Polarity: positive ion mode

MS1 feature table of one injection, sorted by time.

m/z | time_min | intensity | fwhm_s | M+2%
347.073 | 5.43 | 2.8e1 | 4 | -
186.958 | 5.44 | 4.4e1 | 18 | -
141.963 | 5.44 | 4.1e1 | 3 | -
775.217 | 5.45 | 3.0e1 | 4 | -
141.960 | 5.48 | 4.7e1 | 8 | -
392.261 | 5.49 | 4.3e1 | 5 | -
805.264 | 5.49 | 2.3e1 | 3 | -
829.197 | 5.51 | 2.6e1 | 3 | -
747.200 | 5.51 | 2.2e1 | 3 | -
496.152 | 5.51 | 1.8e1 | 3 | -
771.226 | 5.53 | 6.2e1 | 4 | -
963.275 | 5.53 | 4.8e1 | 5 | -
754.261 | 5.54 | 5.5e1 | 4 | -
759.226 | 5.54 | 4.4e1 | 5 | -
491.122 | 5.54 | 3.3e1 | 6 | -
771.212 | 5.55 | 4.9e1 | 6 | -
692.211 | 5.55 | 3.3e1 | 3 | -
714.200 | 5.56 | 3.4e1 | 3 | -
400.220 | 5.56 | 2.5e1 | 4 | -
112.017 | 5.57 | 2.2e1 | 16 | -
802.228 | 5.58 | 5.0e1 | 4 | -
111.019 | 5.61 | 5.9e1 | 61 | -
130.968 | 5.62 | 6.2e1 | 34 | -
169.980 | 5.62 | 2.1e1 | 4 | -
128.951 | 5.64 | 5.3e1 | 6 | -
743.241 | 5.65 | 3.5e1 | 3 | -
177.053 | 5.66 | 2.0e1 | 7 | -
599.313 | 5.67 | 6.0e1 | 4 | -
766.298 | 5.68 | 3.1e1 | 4 | -
551.145 | 5.68 | 2.1e1 | 4 | -
743.257 | 5.69 | 4.3e1 | 2 | -
589.140 | 5.70 | 2.2e1 | 4 | -
741.215 | 5.71 | 4.0e1 | 5 | -
859.201 | 5.71 | 3.4e1 | 4 | -
110.017 | 5.71 | 1.8e1 | 20 | -
772.229 | 5.72 | 5.3e1 | 5 | -
671.194 | 5.72 | 2.3e1 | 5 | -
112.017 | 5.74 | 2.6e1 | 12 | -
285.170 | 5.74 | 2.3e1 | 3 | -
788.144 | 5.74 | 2.2e1 | 3 | -
579.134 | 5.75 | 7.9e1 | 5 | -
916.457 | 5.75 | 1.9e1 | 4 | -
128.955 | 5.76 | 5.0e1 | 7 | -
213.150 | 5.78 | 8.0e1 | 5 | -
330.079 | 5.78 | 5.7e1 | 2 | -
332.084 | 5.78 | 2.6e1 | 5 | -
128.951 | 5.81 | 5.8e1 | 10 | -
595.291 | 5.81 | 2.4e1 | 6 | -
271.190 | 5.82 | 3.7e1 | 4 | -
666.227 | 5.83 | 4.1e1 | 3 | -
1123.442 | 5.83 | 6.9e1 | 5 | -
141.960 | 5.83 | 5.2e1 | 21 | -
557.170 | 5.84 | 6.5e1 | 4 | -
219.103 | 5.84 | 5.9e1 | 4 | -
1572.479 | 5.84 | 2.0e1 | 5 | -
115.966 | 5.84 | 1.7e1 | 4 | -
113.965 | 5.86 | 7.5e1 | 42 | -
689.223 | 5.89 | 2.7e1 | 4 | -
329.987 | 5.89 | 4.8e1 | 3 | -
139.038 | 5.90 | 6.1e1 | 4 | -
233.986 | 5.90 | 3.2e1 | 5 | -
237.960 | 5.91 | 5.9e1 | 6 | -
515.258 | 5.91 | 3.6e1 | 6 | -
1051.913 | 5.91 | 2.1e1 | 4 | -
775.212 | 5.92 | 5.6e1 | 5 | -
497.236 | 5.92 | 1.8e1 | 4 | -
527.162 | 5.93 | 3.7e1 | 5 | -
111.981 | 5.93 | 2.0e1 | 16 | -
689.212 | 5.94 | 4.9e1 | 4 | -
341.149 | 5.94 | 3.8e1 | 5 | -
660.191 | 5.94 | 2.1e1 | 5 | -
100.508 | 5.94 | 2.1e1 | 9 | -
358.146 | 5.94 | 7.7e1 | 5 | -
128.954 | 5.94 | 6.0e1 | 8 | -
311.132 | 5.94 | 5.9e1 | 4 | -
341.139 | 5.94 | 5.7e1 | 5 | -
186.960 | 5.94 | 4.7e1 | 14 | -
171.997 | 5.95 | 1.9e1 | 5 | -
745.208 | 5.99 | 4.1e1 | 5 | -
112.014 | 6.00 | 2.7e1 | 9 | -
130.969 | 6.00 | 6.7e1 | 6 | -
128.953 | 6.03 | 6.9e1 | 25 | -
186.957 | 6.04 | 4.3e1 | 6 | -
112.017 | 6.05 | 2.6e1 | 7 | -
1048.526 | 6.05 | 2.3e1 | 4 | -
599.122 | 6.05 | 2.0e1 | 4 | -
469.110 | 6.06 | 8.1e1 | 3 | -
631.170 | 6.06 | 7.2e1 | 5 | -
719.233 | 6.06 | 2.3e1 | 6 | -
159.968 | 6.06 | 1.9e1 | 7 | -
827.277 | 6.09 | 3.8e1 | 3 | -
755.219 | 6.09 | 1.7e1 | 6 | -
777.201 | 6.10 | 1.9e1 | 3 | -
331.087 | 6.11 | 5.7e1 | 5 | -
112.962 | 6.11 | 2.0e1 | 8 | -
145.932 | 6.11 | 1.9e1 | 5 | -
671.201 | 6.11 | 7.1e1 | 5 | -
711.186 | 6.12 | 4.5e1 | 5 | -
509.144 | 6.12 | 1.8e1 | 3 | -
111.019 | 6.13 | 7.0e1 | 27 | -
672.213 | 6.13 | 3.2e1 | 5 | -
130.967 | 6.15 | 6.5e1 | 12 | -
112.015 | 6.16 | 2.8e1 | 6 | -
111.983 | 6.16 | 2.5e1 | 17 | -
442.262 | 6.22 | 2.4e1 | 5 | -
100.510 | 6.22 | 1.7e1 | 6 | -
177.051 | 6.22 | 1.8e1 | 4 | -
478.149 | 6.23 | 2.7e1 | 4 | -
447.228 | 6.23 | 2.0e1 | 5 | -
709.213 | 6.23 | 1.8e1 | 6 | -
141.959 | 6.24 | 4.5e1 | 6 | -
479.141 | 6.25 | 1.9e1 | 5 | -
659.210 | 6.26 | 5.7e1 | 5 | -
141.962 | 6.26 | 5.3e1 | 27 | -
112.018 | 6.28 | 2.7e1 | 5 | -
271.192 | 6.28 | 2.1e1 | 7 | -
287.053 | 6.30 | 3.1e1 | 3 | -
473.231 | 6.30 | 2.2e1 | 4 | -
527.148 | 6.30 | 1.8e1 | 4 | -
509.146 | 6.31 | 4.4e1 | 4 | -
179.145 | 6.34 | 6.2e1 | 4 | -
301.256 | 6.34 | 3.8e1 | 7 | -
847.250 | 6.34 | 3.1e1 | 4 | -
683.368 | 6.35 | 3.3e1 | 6 | -
481.318 | 6.36 | 6.4e1 | 3 | -
257.227 | 6.36 | 3.3e1 | 3 | -
612.176 | 6.36 | 2.3e1 | 4 | -
457.120 | 6.37 | 3.2e1 | 4 | -
447.234 | 6.38 | 3.2e1 | 6 | -
112.016 | 6.38 | 3.0e1 | 13 | -
605.294 | 6.41 | 2.9e1 | 5 | -
873.186 | 6.42 | 3.2e1 | 4 | -
600.353 | 6.42 | 2.3e1 | 4 | -
177.053 | 6.42 | 1.7e1 | 3 | -
130.968 | 6.43 | 7.0e1 | 14 | -
255.212 | 6.43 | 4.6e1 | 3 | -
281.231 | 6.43 | 3.4e1 | 5 | -
979.304 | 6.43 | 3.3e1 | 4 | -
548.297 | 6.43 | 2.9e1 | 4 | -
156.970 | 6.44 | 1.7e1 | 8 | -
729.197 | 6.45 | 4.9e1 | 3 | -
112.962 | 6.46 | 2.0e1 | 13 | -
115.968 | 6.46 | 2.0e1 | 9 | -
195.138 | 6.46 | 1.9e1 | 4 | -
419.099 | 6.48 | 8.0e1 | 5 | -
128.953 | 6.50 | 7.1e1 | 23 | -
111.986 | 6.50 | 3.5e1 | 10 | -
241.885 | 6.54 | 2.2e1 | 7 | -
169.979 | 6.55 | 2.2e1 | 4 | -
112.962 | 6.55 | 2.0e1 | 6 | -
186.958 | 6.58 | 6.4e1 | 53 | -
169.975 | 6.58 | 2.1e1 | 3 | -
139.987 | 6.58 | 2.0e1 | 11 | -
182.974 | 6.59 | 2.0e1 | 7 | -
154.992 | 6.59 | 1.9e1 | 5 | -
100.509 | 6.62 | 2.1e1 | 29 | -
115.964 | 6.63 | 2.6e1 | 8 | -
567.320 | 6.65 | 4.1e1 | 3 | -
549.308 | 6.66 | 7.7e1 | 4 | -
315.238 | 6.66 | 4.8e1 | 5 | -
800.290 | 6.66 | 4.2e1 | 5 | -
112.017 | 6.66 | 3.6e1 | 5 | -
769.363 | 6.66 | 3.5e1 | 4 | -
171.992 | 6.66 | 1.8e1 | 6 | -
169.977 | 6.67 | 2.0e1 | 3 | -
110.019 | 6.71 | 2.4e1 | 26 | -
112.959 | 6.75 | 2.0e1 | 6 | -
115.967 | 6.75 | 1.9e1 | 3 | -
154.982 | 6.76 | 2.3e1 | 6 | -
241.886 | 6.76 | 2.1e1 | 8 | -
156.971 | 6.77 | 1.8e1 | 10 | -
111.983 | 6.80 | 2.6e1 | 11 | -
143.959 | 6.82 | 1.8e1 | 6 | -
110.017 | 6.82 | 2.1e1 | 7 | -
141.961 | 6.84 | 5.7e1 | 12 | -
159.969 | 6.84 | 1.7e1 | 7 | -
100.509 | 6.85 | 2.2e1 | 18 | -
112.017 | 6.86 | 3.8e1 | 30 | -
128.954 | 6.87 | 7.2e1 | 8 | -
241.893 | 6.87 | 2.0e1 | 4 | -
158.003 | 6.88 | 1.8e1 | 14 | -
171.994 | 6.88 | 1.8e1 | 6 | -
156.972 | 6.95 | 2.2e1 | 4 | -
111.987 | 6.96 | 3.0e1 | 6 | -
563.304 | 6.98 | 1.8e1 | 5 | -
112.960 | 7.01 | 1.7e1 | 10 | -
557.172 | 7.02 | 7.0e1 | 3 | -
273.188 | 7.02 | 2.3e1 | 4 | -
869.267 | 7.03 | 1.8e1 | 4 | -
145.939 | 7.03 | 1.8e1 | 5 | -
498.155 | 7.04 | 4.1e1 | 5 | -
110.019 | 7.05 | 3.2e1 | 18 | -
169.980 | 7.05 | 2.6e1 | 9 | -
128.952 | 7.06 | 7.7e1 | 22 | -
111.983 | 7.06 | 2.7e1 | 5 | -
141.960 | 7.07 | 5.0e1 | 6 | -
159.963 | 7.07 | 1.7e1 | 6 | -
430.002 | 7.08 | 3.7e1 | 5 | -
426.029 | 7.09 | 2.9e1 | 5 | -
330.078 | 7.09 | 4.9e1 | 5 | -
